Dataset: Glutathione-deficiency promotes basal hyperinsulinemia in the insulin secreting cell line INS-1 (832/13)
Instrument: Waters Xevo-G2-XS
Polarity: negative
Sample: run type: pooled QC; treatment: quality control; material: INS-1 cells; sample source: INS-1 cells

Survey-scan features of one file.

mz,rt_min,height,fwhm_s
646.083,7.31,7.5e3,4
567.053,7.31,2.8e4,4
285.071,7.31,1.1e4,3
457.157,7.32,1.2e4,3
421.049,7.32,1.1e4,2
604.308,7.32,6.6e3,3
619.069,7.33,2.4e4,3
422.139,7.33,7.9e3,4
778.153,7.33,6.8e3,2
274.055,7.34,7.1e3,4
141.016,7.34,6.4e3,31
381.114,7.34,2.5e4,3
453.075,7.34,1.8e4,3
333.093,7.35,2.3e4,3
315.083,7.35,1.5e4,3
449.070,7.35,7.4e3,2
346.088,7.36,1.1e4,2
278.859,7.36,1.1e4,4
554.031,7.36,6.3e3,3
314.880,7.36,3.9e4,12
434.813,7.36,6.5e3,5
312.889,7.36,6.4e3,6
325.183,7.37,6.5e4,11
296.869,7.37,6.1e4,16
387.046,7.37,3.1e4,11
374.847,7.37,2.5e4,5
388.058,7.37,1.7e4,6
311.168,7.37,1.5e4,12
241.013,7.37,1.3e4,3
248.973,7.37,1.1e4,5
294.879,7.37,1.0e4,6
252.924,7.37,7.9e3,3
339.200,7.37,7.2e3,12
234.914,7.37,5.0e4,7
271.057,7.38,5.4e4,2
289.068,7.38,2.5e4,2
404.130,7.38,1.2e4,2
228.051,7.38,3.1e4,2
246.061,7.38,2.3e4,2
356.989,7.38,1.6e4,3
